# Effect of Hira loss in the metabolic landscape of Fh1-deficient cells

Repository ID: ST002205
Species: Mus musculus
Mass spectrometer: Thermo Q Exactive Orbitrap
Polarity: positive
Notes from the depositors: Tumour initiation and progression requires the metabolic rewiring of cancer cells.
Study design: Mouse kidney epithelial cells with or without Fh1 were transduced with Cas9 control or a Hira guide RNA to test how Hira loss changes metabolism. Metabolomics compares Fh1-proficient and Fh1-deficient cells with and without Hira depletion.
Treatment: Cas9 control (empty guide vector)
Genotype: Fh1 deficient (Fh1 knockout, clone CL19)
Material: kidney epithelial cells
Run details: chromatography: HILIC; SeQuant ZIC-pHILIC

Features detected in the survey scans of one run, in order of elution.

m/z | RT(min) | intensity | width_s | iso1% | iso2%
617.696 | 14.11 | 6.5e5 | 29 | - | -
124.039 | 14.11 | 2.3e5 | 12 | - | -
830.775 | 14.11 | 2.3e5 | 8 | - | -
213.094 | 14.13 | 1.3e6 | 8 | - | -
405.009 | 14.13 | 4.5e5 | 8 | - | -
422.035 | 14.13 | 2.8e5 | 8 | - | -
603.022 | 14.13 | 2.6e5 | 9 | - | -
212.122 | 14.13 | 2.3e5 | 25 | - | -
176.092 | 14.13 | 2.0e5 | 5 | - | -
598.067 | 14.15 | 9.8e5 | 9 | 20 | -
714.808 | 14.15 | 4.9e5 | 15 | - | -
98.983 | 14.15 | 4.3e5 | 9 | - | -
123.594 | 14.17 | 3.2e5 | 11 | - | -
432.256 | 14.17 | 2.4e5 | 11 | - | -
618.574 | 14.17 | 2.2e5 | 5 | - | -
215.023 | 14.17 | 1.9e5 | 26 | - | -
165.102 | 14.17 | 1.9e5 | 7 | - | -
823.760 | 14.19 | 3.8e5 | 7 | - | -
276.195 | 14.21 | 1.1e6 | 321 | - | -
98.983 | 14.21 | 7.0e5 | 56 | - | -
199.180 | 14.21 | 2.3e5 | 54 | - | -
212.078 | 14.23 | 5.1e5 | 48 | - | -
831.110 | 14.25 | 4.1e5 | 13 | - | -
823.927 | 14.25 | 3.4e5 | 37 | - | -
831.276 | 14.26 | 2.9e5 | 5 | - | -
620.071 | 14.26 | 2.7e5 | 11 | - | -
212.118 | 14.30 | 3.0e5 | 35 | - | -
779.517 | 14.30 | 2.8e5 | 4 | - | -
114.091 | 14.32 | 1.6e6 | 25 | - | -
619.946 | 14.32 | 3.6e5 | 8 | - | -
100.039 | 14.32 | 3.0e5 | 5 | - | -
830.861 | 14.32 | 2.7e5 | 9 | - | -
107.070 | 14.32 | 1.9e5 | 21 | - | -
185.092 | 14.34 | 4.3e5 | 242 | - | -
221.138 | 14.34 | 3.1e5 | 72 | - | -
414.259 | 14.36 | 4.6e5 | 77 | - | -
120.102 | 14.36 | 2.4e5 | 13 | - | -
173.092 | 14.38 | 2.1e5 | 12 | - | -
218.102 | 14.40 | 2.8e5 | 42 | - | -
258.153 | 14.42 | 2.0e5 | 8 | - | -
318.154 | 14.42 | 1.9e5 | 21 | - | -
199.108 | 14.44 | 2.6e5 | 12 | - | -
706.510 | 14.46 | 4.2e5 | 8 | - | -
300.645 | 14.46 | 2.3e5 | 23 | - | -
401.247 | 14.50 | 5.1e5 | 320 | - | -
88.076 | 14.52 | 2.0e6 | 5 | - | -
455.080 | 14.52 | 4.0e5 | 11 | - | -
831.193 | 14.54 | 2.8e5 | 14 | - | -
87.055 | 14.54 | 2.0e5 | 21 | - | -
831.111 | 14.56 | 3.3e5 | 11 | - | -
290.072 | 14.58 | 2.0e5 | 26 | - | -
715.058 | 14.58 | 1.9e5 | 8 | - | -
210.170 | 14.60 | 2.1e5 | 21 | - | -
213.094 | 14.62 | 1.5e6 | 12 | - | -
823.592 | 14.62 | 3.2e5 | 8 | 98 | -
422.184 | 14.62 | 2.2e5 | 22 | - | -
154.086 | 14.62 | 2.0e5 | 44 | - | -
830.944 | 14.64 | 3.4e5 | 18 | - | -
344.227 | 14.64 | 3.1e5 | 21 | - | -
277.199 | 14.64 | 2.5e5 | 12 | - | -
382.200 | 14.65 | 7.9e5 | 110 | - | -
406.189 | 14.65 | 2.8e5 | 18 | - | -
131.090 | 14.67 | 4.3e5 | 9 | - | -
323.174 | 14.67 | 4.1e5 | 125 | - | -
559.157 | 14.67 | 2.3e5 | 29 | - | -
270.148 | 14.69 | 1.4e6 | 77 | 16 | -
212.081 | 14.69 | 9.8e5 | 34 | - | -
129.102 | 14.69 | 5.0e5 | 19 | - | -
300.194 | 14.69 | 4.6e5 | 18 | - | -
243.137 | 14.69 | 4.0e5 | 50 | - | -
831.026 | 14.69 | 4.0e5 | 14 | - | -
714.808 | 14.69 | 2.5e5 | 5 | - | -
396.168 | 14.69 | 2.1e5 | 12 | - | -
114.055 | 14.69 | 1.9e5 | 8 | - | -
84.081 | 14.71 | 5.6e5 | 19 | - | -
169.094 | 14.71 | 3.1e5 | 11 | - | -
714.556 | 14.71 | 3.0e5 | 13 | - | -
212.061 | 14.71 | 2.8e5 | 18 | - | -
212.124 | 14.71 | 2.3e5 | 7 | - | -
714.642 | 14.71 | 1.9e5 | 13 | - | -
315.158 | 14.73 | 2.1e6 | 114 | 13 | -
251.000 | 14.73 | 1.8e6 | 323 | - | -
330.008 | 14.73 | 1.7e6 | 332 | - | -
98.983 | 14.73 | 8.1e5 | 9 | - | -
212.114 | 14.73 | 4.0e5 | 26 | - | -
212.072 | 14.73 | 2.7e5 | 11 | - | -
139.015 | 14.73 | 2.1e5 | 25 | - | -
377.941 | 14.75 | 4.7e5 | 11 | - | -
360.914 | 14.75 | 2.5e5 | 11 | - | -
706.654 | 14.75 | 2.5e5 | 7 | - | -
289.139 | 14.75 | 2.2e5 | 6 | - | -
285.147 | 14.75 | 2.1e5 | 26 | - | -
831.194 | 14.77 | 3.3e5 | 9 | - | -
112.076 | 14.77 | 2.2e5 | 28 | - | -
212.178 | 14.79 | 2.2e5 | 9 | - | -
710.221 | 14.81 | 2.9e5 | 5 | - | -
486.280 | 14.83 | 2.2e5 | 20 | - | -
831.110 | 14.85 | 4.7e5 | 7 | - | -
578.273 | 14.85 | 2.7e5 | 19 | - | -
224.185 | 14.85 | 2.5e5 | 21 | - | -
